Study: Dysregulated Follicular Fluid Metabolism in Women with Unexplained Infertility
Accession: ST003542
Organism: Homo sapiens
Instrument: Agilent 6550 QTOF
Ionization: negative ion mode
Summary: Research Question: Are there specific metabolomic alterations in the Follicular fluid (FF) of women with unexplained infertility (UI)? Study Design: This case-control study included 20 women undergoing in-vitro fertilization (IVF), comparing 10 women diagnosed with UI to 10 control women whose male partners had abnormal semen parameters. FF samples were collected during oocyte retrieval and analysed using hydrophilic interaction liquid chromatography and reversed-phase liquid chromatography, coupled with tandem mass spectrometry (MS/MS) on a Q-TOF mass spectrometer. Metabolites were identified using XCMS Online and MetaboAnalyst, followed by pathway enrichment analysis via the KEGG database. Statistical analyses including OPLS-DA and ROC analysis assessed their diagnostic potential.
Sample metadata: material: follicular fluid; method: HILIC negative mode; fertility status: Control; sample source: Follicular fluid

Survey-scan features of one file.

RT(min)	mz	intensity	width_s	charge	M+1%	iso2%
20.57	406.971	1.5e3	24	-	-	-
20.57	787.003	1.4e3	74	-	-	-
20.57	678.994	1.3e3	62	-	-	-
20.57	807.006	1.3e3	67	-	-	-
20.57	606.991	1.3e3	16	-	-	-
20.57	703.000	1.2e3	18	-	-	-
20.57	676.998	1.2e3	48	-	-	-
20.57	751.005	1.2e3	188	-	-	-
20.57	492.985	1.1e3	21	-	-	-
20.57	586.997	1.1e3	54	-	-	-
20.57	636.994	1.1e3	23	-	-	-
20.57	486.990	1.1e3	24	-	-	-
20.57	740.993	1.1e3	23	-	-	-
20.57	682.998	1.1e3	35	-	-	-
20.57	657.000	1.1e3	43	-	-	-
20.57	763.006	1.1e3	100	-	-	-
20.57	668.999	1.1e3	55	-	-	-
20.57	600.998	1.0e3	113	-	-	-
20.57	765.003	9.9e2	58	-	-	-
20.57	644.989	9.7e2	33	-	-	-
20.57	826.006	7.7e2	18	-	-	-
20.63	470.983	1.9e3	37	-	-	-
20.63	390.976	1.8e3	35	-	-	-
20.63	480.988	1.5e3	46	-	-	-
20.63	514.987	1.5e3	46	-	-	-
20.63	446.994	1.5e3	50	-	-	-
20.63	526.989	1.4e3	33	-	-	-
20.63	628.994	1.4e3	110	-	-	-
20.63	620.995	1.3e3	31	-	-	-
20.63	646.990	1.3e3	75	-	-	-
20.63	801.009	1.3e3	71	-	-	-
20.63	450.980	1.3e3	23	-	-	-
20.63	540.992	1.2e3	18	-	-	-
20.63	775.008	1.2e3	153	-	-	-
20.63	637.004	1.2e3	30	-	-	-
20.63	843.009	1.2e3	92	-	-	-
20.63	488.984	1.2e3	17	-	-	-
20.63	648.996	1.2e3	53	-	-	-
20.63	594.995	1.2e3	110	-	-	-
20.63	494.988	1.2e3	13	-	-	-
20.63	608.994	1.2e3	71	-	-	-
20.63	590.998	1.2e3	34	-	-	-
20.63	472.984	1.2e3	31	-	-	-
20.63	710.999	1.2e3	85	-	-	-
20.63	644.999	1.1e3	90	-	-	-
20.63	598.993	1.1e3	21	-	-	-
20.63	658.997	1.1e3	56	-	-	-
20.63	698.995	1.1e3	51	-	-	-
20.63	440.975	1.1e3	16	-	-	-
20.63	500.978	1.1e3	21	-	-	-
20.63	696.999	1.1e3	100	-	-	-
20.63	489.152	1.1e3	168	-	-	-
20.63	538.988	1.0e3	28	-	-	-
20.63	714.998	9.7e2	117	-	-	-
20.63	700.003	8.3e2	21	-	-	-
20.65	432.985	2.0e3	33	-	-	-
20.65	502.987	2.0e3	43	-	-	-
20.65	422.982	1.7e3	16	-	-	-
20.65	372.986	1.6e3	36	-	-	-
20.65	340.980	1.6e3	34	-	-	-
20.65	414.991	1.5e3	34	-	-	-
20.65	356.975	1.5e3	19	-	-	-
20.65	462.986	1.4e3	13	-	-	-
20.65	673.002	1.4e3	104	-	-	-
20.65	504.986	1.3e3	37	-	-	-
20.65	496.992	1.3e3	58	-	-	-
20.65	616.995	1.3e3	21	-	-	-
20.65	771.003	1.3e3	103	-	-	-
20.65	685.002	1.3e3	131	-	-	-
20.65	761.005	1.2e3	151	-	-	-
20.65	785.007	1.2e3	86	-	-	-
20.65	695.000	1.2e3	55	-	-	-
20.65	690.999	1.2e3	56	-	-	-
20.65	687.001	1.2e3	152	-	-	-
20.65	570.993	1.2e3	26	-	-	-
20.65	725.002	1.2e3	182	-	-	-
20.65	488.978	1.2e3	29	-	-	-
20.65	885.015	1.2e3	93	-	-	-
20.65	688.998	1.2e3	27	-	-	-
20.65	410.986	1.2e3	30	-	-	-
20.65	614.987	1.2e3	40	-	-	-
20.65	564.987	1.1e3	62	-	-	-
20.65	590.991	1.1e3	38	-	-	-
20.65	709.000	1.1e3	100	-	-	-
20.65	576.995	1.1e3	52	-	-	-
20.65	442.991	1.1e3	41	-	-	-
20.65	931.008	1.1e3	38	-	-	-
20.65	426.992	1.1e3	23	-	-	-
20.65	404.990	1.1e3	37	-	-	-
20.65	508.998	9.7e2	35	-	-	-
20.65	458.992	9.0e2	17	-	-	-
20.65	756.009	7.8e2	40	-	-	-
20.69	420.985	1.9e3	41	-	-	-
20.69	484.992	1.8e3	44	-	-	-
20.69	438.979	1.6e3	33	-	-	-
20.69	578.994	1.6e3	46	-	-	-
20.69	366.980	1.5e3	21	-	-	-
20.69	524.990	1.5e3	62	-	-	-
20.69	552.988	1.4e3	31	-	-	-
20.69	544.992	1.4e3	43	-	-	-
20.69	713.005	1.3e3	127	-	-	-
20.69	528.995	1.3e3	82	-	-	-
20.69	548.996	1.3e3	36	-	-	-
20.69	430.987	1.3e3	43	-	-	-
20.69	793.005	1.3e3	81	-	-	-
20.69	286.973	1.3e3	17	-	-	-
20.69	654.999	1.3e3	111	-	-	-
20.69	512.991	1.3e3	51	-	-	-
20.69	719.001	1.2e3	149	-	-	-
20.69	534.989	1.2e3	23	-	-	-
20.69	781.004	1.2e3	124	-	-	-
20.69	444.987	1.2e3	37	-	-	-
20.69	412.991	1.2e3	68	-	-	-
20.69	767.001	1.2e3	59	-	-	-
20.69	743.004	1.1e3	149	-	-	-
20.69	478.994	1.1e3	11	-	-	-
20.69	558.989	1.1e3	24	-	-	-
20.69	448.989	1.1e3	30	-	-	-
20.69	572.994	1.1e3	21	-	-	-
20.69	510.992	1.1e3	41	-	-	-
20.69	632.997	1.1e3	40	-	-	-
20.69	612.992	1.1e3	34	-	-	-
20.69	630.997	1.1e3	82	-	-	-
20.69	701.006	1.0e3	146	-	-	-
20.69	476.988	9.7e2	26	-	-	-
20.69	924.023	9.2e2	37	-	-	-
20.69	880.011	8.0e2	34	-	-	-
20.69	866.019	8.0e2	21	-	-	-
20.69	780.016	7.8e2	22	-	-	-
20.76	352.994	1.8e3	32	-	-	-
20.76	320.991	1.6e3	35	-	-	-
20.76	348.988	1.6e3	34	-	-	-
20.76	580.995	1.3e3	40	-	-	-
20.76	845.007	1.3e3	51	-	-	-
20.76	520.987	1.3e3	28	-	-	-
20.76	466.991	1.3e3	58	-	-	-
20.76	741.006	1.3e3	16	-	-	-
20.76	985.016	1.2e3	48	-	-	-
20.76	663.003	1.2e3	30	-	-	-
20.76	831.006	1.2e3	112	1	69	-
20.76	759.011	1.2e3	17	-	-	-
20.76	606.999	1.2e3	22	-	-	-
20.76	747.003	1.2e3	47	-	-	-
20.76	593.000	1.1e3	121	-	-	-
20.76	664.997	1.1e3	43	-	-	-
20.76	236.100	1.1e3	34	-	-	-
20.76	380.983	1.1e3	16	-	-	-
20.76	532.984	1.1e3	46	-	-	-
20.76	582.986	1.0e3	42	-	-	-
20.76	492.992	1.0e3	21	-	-	-
20.76	938.025	9.5e2	31	-	-	-
20.76	836.012	8.5e2	10	-	-	-
20.76	365.993	8.3e2	22	-	-	-
20.80	402.990	1.6e3	35	-	-	-
20.80	462.991	1.5e3	23	-	-	-
20.80	434.995	1.4e3	42	-	-	-
20.80	624.997	1.3e3	111	-	-	-
20.80	817.009	1.3e3	113	-	-	-
20.80	803.007	1.3e3	54	-	-	-
20.80	821.000	1.3e3	56	1	69	-
20.80	901.012	1.2e3	61	-	-	-
20.80	851.010	1.2e3	84	1	67	99
20.80	911.018	1.2e3	121	-	-	-
20.80	635.000	1.1e3	31	-	-	-
20.80	861.015	1.1e3	32	-	-	-
20.80	849.009	1.1e3	122	-	-	-
20.80	284.977	1.0e3	11	-	-	-
20.80	755.002	1.0e3	125	-	-	-
20.80	454.990	9.8e2	41	-	-	-
20.80	884.019	9.3e2	20	-	-	-
20.80	790.007	7.8e2	23	-	-	-
20.82	266.984	1.7e3	102	-	-	-
20.82	316.982	1.5e3	38	-	-	-
20.82	329.993	1.3e3	23	-	-	-
20.82	693.001	1.3e3	198	-	-	-
20.82	623.000	1.3e3	28	-	-	-
20.82	881.015	1.3e3	190	-	-	-
20.82	251.028	1.3e3	46	-	-	-
20.82	969.023	1.3e3	163	-	-	-
20.82	599.000	1.3e3	12	-	-	-
20.82	739.004	1.2e3	217	-	-	-
20.82	903.018	1.2e3	41	-	-	-
20.82	236.976	1.2e3	20	-	-	-
20.82	965.013	1.2e3	70	-	-	-
20.82	777.008	1.2e3	74	-	-	-
20.82	791.001	1.2e3	63	-	-	-
20.82	811.006	1.1e3	131	-	-	-
20.82	759.001	1.1e3	97	-	-	-
20.82	558.994	1.1e3	43	-	-	-
20.82	322.989	1.0e3	9	-	-	-
20.82	428.119	9.3e2	211	-	-	-
20.82	916.023	8.5e2	24	-	-	-
20.82	998.024	8.3e2	31	-	-	-
20.82	796.014	8.0e2	20	-	-	-
20.84	328.980	1.6e3	43	-	-	-
20.84	364.995	1.3e3	24	-	-	-
20.84	534.997	1.3e3	78	-	-	-
20.84	699.005	1.3e3	30	-	-	-
20.84	314.995	1.3e3	12	-	-	-
20.84	306.979	1.2e3	9	-	-	-
